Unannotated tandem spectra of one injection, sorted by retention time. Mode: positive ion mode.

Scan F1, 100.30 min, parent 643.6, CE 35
-----
643.8 <4>
626.6 <4>
625.5 <37>
624.5 <5>
611.1 <3>
607.4 <3>
599.6 <2>
597.9 <7>
585.6 <4>
583.3 <7>
579.8 <2>
568.8 <2>
555.6 <4>
550.8 <3>
542.1 <3>
522.9 <3>
505.8 <2>
457.6 <4>
391.4 <3>
390.1 <2>
383.5 <4>
367.2 <2>
336.4 <18>
335.4 <100>
308.3 <6>
307.1 <3>
285.3 <4>
253.2 <2>
-----

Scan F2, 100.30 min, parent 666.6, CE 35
-----
650.1 <9>
649.4 <100>
635.4 <16>
631.7 <8>
618.0 <7>
607.4 <16>
605.1 <7>
593.3 <26>
579.3 <8>
568.1 <8>
565.4 <14>
551.4 <7>
537.5 <20>
535.5 <9>
519.7 <10>
495.3 <7>
487.5 <10>
479.5 <7>
457.4 <7>
451.3 <8>
407.1 <18>
389.2 <11>
375.4 <17>
369.2 <7>
361.3 <10>
335.0 <9>
311.3 <12>
279.2 <11>
-----

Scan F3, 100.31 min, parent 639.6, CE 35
-----
639.4 <3>
621.5 <100>
611.5 <33>
603.6 <6>
593.6 <4>
581.3 <4>
579.4 <3>
565.4 <4>
499.5 <3>
481.4 <3>
467.4 <3>
439.4 <3>
430.0 <6>
419.4 <3>
406.8 <51>
391.2 <6>
389.3 <68>
388.1 <4>
387.1 <7>
373.3 <7>
371.3 <27>
369.4 <17>
343.1 <4>
311.3 <3>
283.3 <7>
249.0 <3>
218.9 <3>
205.1 <5>
-----

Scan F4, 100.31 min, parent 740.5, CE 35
-----
722.5 <3>
721.7 <4>
599.6 <100>
598.8 <28>
597.5 <2>
-----

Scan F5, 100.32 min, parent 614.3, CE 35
-----
597.4 <100>
596.8 <49>
595.4 <22>
582.8 <5>
578.3 <8>
572.3 <5>
568.4 <4>
567.7 <3>
565.3 <3>
553.2 <6>
547.4 <4>
542.5 <3>
465.3 <4>
461.3 <3>
435.3 <3>
433.3 <3>
415.3 <25>
371.3 <4>
315.0 <8>
309.5 <3>
307.3 <13>
301.6 <3>
283.2 <6>
271.3 <5>
264.9 <5>
255.3 <3>
221.1 <3>
197.2 <3>
-----

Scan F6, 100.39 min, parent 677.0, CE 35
-----
659.6 <52>
658.6 <100>
648.8 <24>
645.2 <26>
641.4 <38>
640.6 <11>
632.6 <14>
631.2 <18>
627.3 <12>
621.4 <11>
619.5 <12>
618.6 <17>
617.6 <15>
616.5 <21>
614.1 <12>
613.2 <22>
605.5 <21>
589.5 <17>
588.5 <19>
575.3 <16>
547.3 <11>
529.0 <13>
496.7 <12>
431.1 <12>
399.1 <12>
359.5 <16>
333.1 <11>
211.0 <13>
-----

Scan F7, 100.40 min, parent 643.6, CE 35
-----
627.2 <98>
626.4 <100>
608.5 <17>
599.4 <24>
595.2 <35>
575.1 <13>
573.3 <9>
570.2 <13>
559.5 <9>
550.6 <10>
532.0 <16>
523.1 <44>
517.3 <14>
511.4 <12>
459.3 <31>
445.0 <10>
419.1 <14>
377.4 <10>
338.8 <10>
337.5 <40>
336.5 <88>
335.5 <44>
334.9 <13>
310.5 <10>
309.6 <18>
308.3 <12>
297.2 <10>
221.1 <15>
-----

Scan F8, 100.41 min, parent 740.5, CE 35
-----
722.6 <2>
721.5 <3>
599.5 <100>
598.6 <19>
-----

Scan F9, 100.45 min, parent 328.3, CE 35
-----
328.2 <2>
311.3 <3>
310.3 <100>
300.2 <7>
297.0 <2>
292.2 <7>
282.9 <2>
282.2 <50>
254.1 <2>
250.3 <11>
249.2 <3>
248.4 <3>
228.1 <4>
212.9 <2>
186.1 <2>
169.2 <2>
156.1 <6>
154.9 <2>
144.6 <5>
131.9 <4>
131.0 <5>
128.9 <2>
117.0 <2>
116.1 <2>
110.9 <2>
109.2 <3>
94.9 <2>
-----

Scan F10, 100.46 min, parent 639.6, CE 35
-----
623.4 <13>
622.5 <97>
621.5 <67>
612.6 <27>
611.5 <33>
604.8 <10>
594.8 <100>
553.5 <7>
430.0 <8>
408.0 <26>
407.1 <45>
406.4 <11>
390.2 <41>
389.2 <98>
388.2 <7>
387.2 <14>
372.2 <27>
371.1 <48>
369.3 <20>
368.6 <7>
335.2 <7>
333.4 <27>
301.2 <6>
282.3 <88>
275.1 <7>
247.2 <8>
204.9 <7>
189.2 <8>
-----

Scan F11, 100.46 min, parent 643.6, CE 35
-----
643.6 <12>
627.3 <100>
626.5 <52>
625.4 <9>
611.7 <7>
609.2 <20>
608.4 <12>
595.1 <13>
584.5 <14>
559.0 <7>
557.8 <9>
556.5 <9>
523.3 <31>
512.5 <13>
489.6 <9>
474.6 <7>
473.4 <8>
471.2 <8>
468.5 <16>
459.3 <8>
437.6 <9>
419.6 <8>
415.5 <10>
381.1 <10>
337.4 <17>
336.4 <48>
335.4 <56>
283.2 <7>
-----

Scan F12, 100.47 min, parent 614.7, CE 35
-----
597.5 <100>
596.8 <45>
583.3 <3>
579.1 <11>
573.2 <4>
571.9 <4>
556.5 <3>
553.1 <3>
547.5 <3>
533.0 <2>
523.8 <3>
521.3 <2>
509.4 <3>
505.4 <5>
463.4 <2>
436.8 <2>
415.2 <68>
412.5 <2>
387.6 <2>
375.1 <3>
371.2 <2>
353.2 <4>
333.3 <2>
308.9 <7>
307.3 <10>
283.1 <6>
265.1 <4>
221.1 <4>
-----

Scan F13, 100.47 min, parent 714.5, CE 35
-----
697.5 <8>
696.6 <8>
695.7 <5>
573.6 <100>
-----

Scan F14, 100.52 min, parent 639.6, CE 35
-----
623.6 <11>
622.5 <100>
621.5 <86>
612.5 <19>
611.5 <28>
604.3 <5>
594.6 <65>
467.1 <5>
433.2 <4>
430.1 <6>
408.1 <15>
406.8 <36>
390.3 <39>
389.3 <46>
388.6 <11>
387.2 <10>
373.4 <5>
372.3 <15>
371.2 <41>
369.2 <18>
335.6 <7>
333.6 <16>
331.3 <5>
282.4 <66>
265.2 <8>
255.2 <5>
249.3 <6>
247.2 <5>
-----

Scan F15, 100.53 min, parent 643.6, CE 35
-----
627.2 <100>
626.4 <79>
609.5 <15>
608.8 <35>
599.3 <13>
595.3 <13>
581.6 <14>
577.2 <17>
570.9 <17>
563.4 <11>
549.0 <10>
544.4 <10>
523.3 <53>
514.4 <8>
469.2 <9>
459.4 <12>
446.6 <8>
438.1 <9>
411.2 <9>
367.2 <14>
363.2 <9>
356.8 <10>
337.4 <17>
336.5 <66>
335.5 <63>
334.8 <15>
319.4 <9>
197.1 <9>
-----

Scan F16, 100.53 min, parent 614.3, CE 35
-----
597.2 <62>
596.4 <7>
595.6 <10>
578.5 <2>
573.4 <3>
567.6 <4>
564.4 <3>
561.5 <3>
555.4 <3>
553.2 <2>
546.4 <2>
536.5 <2>
415.2 <100>
371.3 <5>
361.1 <2>
333.3 <2>
327.3 <3>
309.3 <3>
307.4 <17>
265.1 <3>
221.1 <3>
-----

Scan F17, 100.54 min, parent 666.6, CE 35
-----
651.5 <27>
650.5 <100>
640.1 <11>
632.4 <16>
623.0 <25>
622.3 <24>
608.5 <19>
601.3 <22>
597.9 <12>
596.1 <11>
587.5 <11>
580.4 <10>
557.3 <12>
536.5 <11>
500.6 <11>
499.1 <12>
478.9 <11>
451.4 <12>
445.3 <13>
431.3 <13>
417.8 <10>
409.4 <11>
371.1 <18>
341.9 <13>
338.4 <12>
311.4 <26>
310.3 <25>
278.2 <12>
-----

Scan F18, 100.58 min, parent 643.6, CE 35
-----
643.6 <7>
627.3 <63>
626.6 <100>
608.3 <16>
591.1 <8>
586.5 <17>
556.4 <7>
524.2 <6>
522.9 <13>
468.6 <6>
467.4 <5>
459.7 <5>
459.1 <18>
454.4 <6>
447.1 <10>
442.5 <11>
432.5 <9>
385.1 <7>
377.4 <11>
359.1 <5>
337.6 <12>
336.5 <65>
335.4 <51>
283.0 <8>
276.2 <6>
267.0 <7>
225.2 <6>
201.4 <6>
-----

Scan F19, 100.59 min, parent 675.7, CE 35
-----
657.5 <100>
639.7 <19>
633.4 <6>
629.5 <8>
618.7 <13>
617.5 <26>
616.8 <12>
615.4 <25>
613.3 <6>
606.3 <7>
602.0 <8>
601.1 <10>
599.5 <7>
590.5 <10>
587.2 <14>
545.6 <10>
522.3 <7>
520.5 <7>
503.3 <9>
493.5 <8>
485.2 <7>
420.5 <6>
379.2 <7>
375.3 <6>
369.5 <8>
355.2 <8>
267.2 <6>
223.0 <10>
-----

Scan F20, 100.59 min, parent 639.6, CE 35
-----
623.7 <5>
622.6 <81>
621.5 <100>
612.6 <14>
611.5 <32>
594.6 <60>
429.9 <7>
407.9 <23>
406.8 <28>
390.3 <26>
389.3 <52>
388.6 <9>
387.0 <14>
372.3 <19>
371.3 <29>
370.5 <12>
369.4 <14>
359.2 <4>
335.3 <7>
333.4 <22>
319.2 <4>
283.3 <6>
282.3 <60>
249.2 <7>
247.2 <9>
205.0 <6>
203.0 <5>
190.1 <5>
-----

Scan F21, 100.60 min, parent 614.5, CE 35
-----
597.3 <36>
596.5 <5>
415.3 <100>
397.1 <4>
371.3 <3>
327.2 <4>
308.9 <4>
307.4 <5>
264.9 <2>
221.0 <2>
-----

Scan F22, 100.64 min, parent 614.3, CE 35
-----
597.4 <30>
596.6 <9>
595.7 <7>
572.3 <2>
567.6 <2>
415.3 <100>
371.2 <3>
333.6 <2>
327.3 <4>
309.2 <3>
307.4 <5>
283.2 <2>
265.1 <3>
220.9 <3>
177.0 <3>
-----

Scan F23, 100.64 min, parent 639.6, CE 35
-----
623.6 <100>
622.5 <60>
613.5 <10>
612.7 <23>
595.6 <65>
592.3 <8>
567.1 <19>
539.4 <6>
525.3 <7>
493.4 <6>
431.1 <6>
408.9 <12>
407.9 <17>
407.1 <11>
391.2 <11>
390.2 <26>
389.2 <11>
373.2 <9>
372.3 <18>
371.3 <10>
370.2 <6>
335.4 <28>
334.5 <9>
333.5 <29>
283.3 <34>
282.3 <39>
249.2 <6>
205.1 <8>
-----

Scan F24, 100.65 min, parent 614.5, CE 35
-----
597.3 <26>
596.7 <9>
595.6 <3>
572.2 <2>
415.3 <100>
397.1 <2>
371.2 <3>
327.3 <6>
309.1 <3>
307.6 <3>
270.8 <2>
221.1 <2>
-----

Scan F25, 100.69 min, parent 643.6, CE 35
-----
643.6 <5>
626.6 <6>
625.5 <37>
615.6 <7>
613.4 <4>
612.5 <4>
607.7 <7>
598.0 <5>
597.4 <11>
586.9 <5>
585.4 <9>
583.0 <12>
569.6 <7>
555.4 <10>
542.8 <5>
513.2 <6>
507.2 <4>
481.2 <8>
415.5 <7>
410.0 <4>
393.0 <5>
355.1 <8>
336.4 <43>
335.5 <100>
334.7 <12>
308.4 <9>
283.3 <6>
252.9 <6>
-----

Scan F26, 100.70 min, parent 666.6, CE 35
-----
650.4 <9>
649.6 <100>
648.4 <11>
635.3 <6>
632.6 <7>
631.3 <13>
621.8 <8>
618.5 <6>
597.8 <7>
593.3 <12>
575.7 <10>
555.5 <7>
551.2 <7>
509.6 <6>
499.4 <20>
498.4 <20>
465.4 <8>
463.0 <6>
443.2 <6>
417.3 <15>
415.3 <24>
406.6 <6>
389.2 <10>
370.9 <8>
311.3 <20>
255.0 <7>
250.9 <6>
239.3 <6>
-----

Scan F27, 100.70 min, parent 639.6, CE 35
-----
622.2 <2>
621.4 <100>
611.5 <32>
603.3 <2>
593.4 <4>
579.6 <4>
575.3 <2>
551.3 <4>
430.2 <4>
407.1 <21>
406.5 <8>
405.2 <2>
391.1 <4>
389.3 <49>
387.1 <7>
384.1 <3>
382.4 <3>
373.2 <5>
371.2 <27>
369.4 <15>
359.2 <2>
311.5 <4>
290.9 <2>
283.4 <4>
249.2 <3>
205.0 <3>
201.0 <3>
-----

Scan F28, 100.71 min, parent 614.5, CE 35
-----
597.4 <26>
596.6 <13>
595.8 <4>
567.9 <2>
415.3 <100>
397.2 <2>
327.1 <3>
308.5 <5>
307.3 <10>
221.0 <5>
177.1 <2>
-----

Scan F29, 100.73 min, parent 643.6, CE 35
-----
643.6 <14>
626.4 <5>
625.8 <41>
625.0 <26>
617.4 <6>
614.7 <4>
607.8 <14>
597.8 <22>
595.6 <4>
588.4 <6>
583.4 <5>
569.5 <6>
568.9 <4>
557.4 <4>
471.3 <5>
455.1 <5>
407.4 <4>
391.0 <4>
385.3 <5>
371.4 <5>
353.2 <4>
336.4 <37>
335.3 <100>
334.1 <4>
331.1 <6>
315.5 <6>
308.4 <11>
294.1 <4>
-----

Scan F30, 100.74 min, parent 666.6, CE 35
-----
649.4 <100>
636.0 <6>
633.4 <6>
631.6 <7>
622.0 <5>
621.3 <13>
609.9 <6>
607.4 <14>
595.8 <6>
593.4 <6>
567.5 <7>
553.8 <6>
535.3 <6>
521.3 <11>
505.7 <5>
499.3 <19>
498.1 <6>
465.3 <6>
443.3 <5>
435.4 <5>
415.2 <13>
413.2 <5>
406.9 <9>
389.4 <16>
375.5 <8>
363.4 <7>
337.3 <7>
311.2 <26>
-----

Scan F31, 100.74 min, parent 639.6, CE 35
-----
621.4 <100>
611.6 <28>
603.3 <3>
581.4 <2>
565.3 <3>
551.4 <3>
463.7 <3>
430.1 <5>
412.1 <3>
407.0 <29>
406.4 <5>
405.2 <2>
389.3 <64>
387.3 <10>
383.3 <3>
373.3 <4>
371.3 <23>
369.2 <15>
351.2 <3>
341.2 <3>
333.4 <3>
311.5 <3>
283.3 <4>
253.0 <3>
249.2 <4>
204.9 <4>
191.1 <3>
186.9 <5>
-----

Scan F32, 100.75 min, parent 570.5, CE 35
-----
553.4 <38>
552.7 <9>
551.5 <5>
371.2 <100>
353.0 <2>
327.2 <3>
283.1 <4>
265.1 <4>
177.0 <4>
-----

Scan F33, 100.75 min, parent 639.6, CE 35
-----
624.7 <15>
623.5 <100>
622.7 <64>
613.7 <22>
612.7 <25>
595.7 <67>
594.7 <11>
583.4 <14>
553.2 <10>
479.5 <10>
409.3 <11>
408.2 <17>
407.4 <9>
391.3 <24>
390.3 <32>
389.2 <14>
373.3 <12>
372.4 <10>
371.3 <20>
369.4 <13>
335.5 <43>
334.4 <16>
333.4 <27>
315.2 <9>
311.2 <15>
283.2 <32>
282.2 <37>
251.1 <15>
-----

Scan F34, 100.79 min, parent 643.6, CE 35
-----
643.5 <8>
627.1 <5>
625.5 <44>
624.6 <11>
615.6 <8>
607.6 <7>
601.7 <5>
599.5 <5>
597.4 <12>
575.9 <4>
555.3 <5>
515.4 <5>
513.3 <5>
511.3 <5>
485.3 <6>
415.4 <7>
413.4 <5>
391.3 <5>
373.1 <5>
339.0 <4>
336.4 <44>
335.4 <100>
334.8 <11>
309.3 <6>
308.3 <9>
291.2 <4>
282.4 <4>
267.1 <5>
-----

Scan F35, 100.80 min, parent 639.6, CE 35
-----
622.4 <3>
621.4 <100>
611.5 <24>
603.6 <2>
593.4 <3>
576.3 <2>
551.2 <2>
467.0 <3>
429.9 <3>
407.0 <30>
406.3 <5>
389.3 <51>
387.1 <8>
373.1 <3>
371.2 <23>
369.2 <16>
341.3 <3>
333.2 <2>
311.3 <3>
249.2 <4>
233.0 <2>
215.1 <4>
205.1 <2>
189.0 <3>
-----

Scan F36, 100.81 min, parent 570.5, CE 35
-----
553.4 <30>
552.6 <8>
551.5 <4>
371.2 <100>
353.0 <2>
327.3 <3>
283.2 <3>
265.1 <3>
177.0 <3>
-----

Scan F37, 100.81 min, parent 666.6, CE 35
-----
666.8 <13>
651.3 <16>
650.5 <100>
649.7 <25>
639.5 <11>
632.7 <11>
626.2 <16>
625.4 <17>
624.4 <19>
622.9 <30>
622.2 <25>
610.5 <10>
608.8 <13>
601.7 <18>
594.3 <11>
583.1 <12>
513.4 <12>
504.3 <10>
500.4 <12>
499.3 <10>
495.9 <11>
491.5 <14>
477.4 <13>
464.6 <10>
416.6 <11>
401.5 <19>
389.2 <11>
311.2 <22>
-----

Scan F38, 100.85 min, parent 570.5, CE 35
-----
553.3 <35>
552.5 <5>
551.7 <6>
371.2 <100>
327.3 <2>
283.3 <2>
265.1 <3>
220.9 <2>
177.0 <2>
-----

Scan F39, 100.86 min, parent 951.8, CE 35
-----
937.9 <100>
936.7 <65>
935.7 <21>
925.8 <6>
914.7 <9>
904.8 <6>
894.5 <5>
865.6 <6>
795.6 <7>
763.5 <13>
703.4 <18>
702.4 <14>
701.3 <10>
699.8 <5>
693.2 <5>
682.7 <7>
564.0 <7>
544.3 <9>
521.2 <7>
504.3 <9>
449.2 <14>
448.1 <7>
435.4 <9>
433.9 <13>
433.2 <7>
432.1 <24>
431.0 <23>
345.3 <7>
-----

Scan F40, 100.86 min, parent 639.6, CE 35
-----
624.3 <12>
623.4 <77>
622.5 <100>
618.4 <7>
613.5 <19>
612.5 <34>
597.5 <15>
595.7 <54>
594.8 <22>
583.7 <8>
581.6 <14>
567.3 <20>
408.9 <11>
407.5 <19>
391.3 <37>
390.2 <33>
389.3 <36>
373.2 <16>
372.4 <14>
371.3 <28>
370.4 <12>
335.4 <26>
334.6 <9>
333.4 <46>
283.3 <40>
282.4 <71>
250.2 <7>
247.2 <9>
-----

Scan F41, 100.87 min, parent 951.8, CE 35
-----
951.6 <6>
935.8 <100>
934.7 <5>
933.3 <8>
919.4 <4>
839.9 <3>
817.5 <2>
782.7 <4>
726.0 <4>
701.5 <9>
700.6 <5>
697.5 <8>
695.8 <3>
683.5 <4>
667.8 <3>
472.1 <3>
431.2 <15>
427.5 <4>
400.7 <4>
365.2 <2>
309.2 <2>
-----

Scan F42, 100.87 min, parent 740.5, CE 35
-----
722.4 <4>
721.4 <2>
599.5 <100>
598.4 <5>
-----

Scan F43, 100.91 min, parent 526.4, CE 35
-----
509.1 <73>
327.2 <100>
221.0 <2>
-----

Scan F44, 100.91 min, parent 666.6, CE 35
-----
651.9 <8>
650.6 <100>
649.6 <28>
636.6 <7>
632.5 <15>
622.8 <14>
619.8 <10>
601.6 <11>
583.4 <13>
520.3 <7>
517.2 <7>
500.4 <14>
499.4 <7>
495.1 <13>
493.3 <7>
437.3 <8>
435.0 <7>
416.5 <9>
407.4 <7>
400.3 <6>
372.4 <7>
370.6 <8>
338.1 <8>
337.2 <9>
318.4 <7>
311.5 <8>
278.3 <8>
235.6 <6>
-----

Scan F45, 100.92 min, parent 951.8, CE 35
-----
951.8 <4>
935.8 <100>
935.1 <11>
933.9 <3>
933.1 <11>
923.7 <4>
909.6 <2>
889.6 <2>
873.5 <2>
837.7 <3>
829.7 <3>
827.2 <2>
701.3 <10>
697.7 <6>
685.3 <3>
654.1 <3>
640.6 <3>
628.0 <3>
625.5 <3>
531.4 <3>
489.2 <3>
458.1 <3>
449.1 <2>
433.1 <6>
431.1 <26>
427.4 <2>
316.7 <2>
-----

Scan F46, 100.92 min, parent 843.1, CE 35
-----
825.9 <65>
824.6 <89>
818.6 <27>
807.0 <76>
786.1 <50>
782.0 <33>
780.6 <57>
779.2 <37>
723.5 <31>
675.8 <24>
663.5 <31>
648.8 <49>
647.4 <24>
640.3 <29>
625.4 <100>
605.6 <46>
591.0 <33>
589.6 <65>
561.5 <43>
541.4 <24>
535.4 <27>
529.2 <23>
503.7 <90>
481.0 <48>
457.6 <25>
443.1 <28>
399.4 <27>
284.8 <41>
-----

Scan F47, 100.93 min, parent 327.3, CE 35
-----
310.2 <100>
300.3 <6>
297.1 <3>
292.4 <7>
283.0 <2>
282.2 <48>
264.2 <2>
250.1 <12>
240.2 <4>
228.2 <7>
226.9 <3>
216.1 <2>
202.1 <3>
177.0 <2>
156.0 <6>
155.0 <4>
145.1 <3>
140.9 <3>
132.9 <4>
131.1 <3>
130.0 <2>
129.1 <4>
117.8 <3>
111.9 <2>
111.0 <3>
109.0 <3>
103.0 <3>
95.1 <3>
-----

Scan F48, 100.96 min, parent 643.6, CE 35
-----
643.7 <33>
627.8 <10>
627.0 <65>
626.3 <67>
617.6 <9>
609.4 <7>
608.4 <9>
598.7 <10>
595.3 <8>
590.8 <8>
584.3 <12>
557.3 <6>
545.6 <10>
530.1 <10>
523.1 <32>
469.5 <12>
462.8 <8>
459.3 <8>
411.3 <12>
390.1 <11>
371.0 <8>
337.4 <33>
336.5 <100>
335.5 <77>
327.3 <11>
312.2 <8>
306.8 <9>
252.7 <8>
-----

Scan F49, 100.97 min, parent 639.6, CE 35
-----
622.5 <72>
621.5 <76>
612.7 <25>
611.6 <37>
605.0 <5>
594.7 <100>
453.3 <4>
431.1 <6>
430.1 <5>
408.1 <20>
406.9 <33>
390.4 <27>
389.3 <57>
388.3 <11>
387.1 <11>
373.3 <8>
372.1 <8>
371.3 <34>
370.3 <5>
369.3 <15>
333.5 <20>
282.4 <73>
281.8 <10>
265.2 <4>
249.2 <5>
247.3 <7>
204.9 <5>
201.0 <5>
-----

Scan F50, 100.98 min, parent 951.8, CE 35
-----
935.8 <100>
933.7 <11>
933.1 <3>
863.5 <2>
701.4 <12>
697.7 <2>
685.9 <3>
683.4 <4>
657.6 <2>
643.3 <4>
609.0 <3>
521.1 <2>
516.4 <2>
503.3 <4>
464.9 <2>
449.1 <5>
446.9 <3>
433.2 <3>
431.2 <15>
-----

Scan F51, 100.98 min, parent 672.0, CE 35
-----
662.8 <5>
655.4 <5>
654.6 <34>
653.6 <100>
652.9 <10>
636.1 <7>
635.3 <17>
626.9 <5>
625.5 <15>
613.2 <6>
611.3 <5>
595.4 <6>
541.4 <7>
509.3 <6>
489.8 <5>
463.2 <10>
427.2 <5>
417.4 <12>
409.7 <5>
399.3 <5>
390.4 <6>
335.4 <7>
308.7 <6>
273.0 <5>
267.1 <9>
265.2 <6>
241.1 <5>
239.1 <5>
-----

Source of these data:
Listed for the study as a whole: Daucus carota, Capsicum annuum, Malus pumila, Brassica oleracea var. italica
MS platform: LTQ-FT (Thermo Fisher Scientific)
Sample: tissue: peeled fruit; isolate: KDRI2022_SE62_KP011; organism: Citrus sinensis
Data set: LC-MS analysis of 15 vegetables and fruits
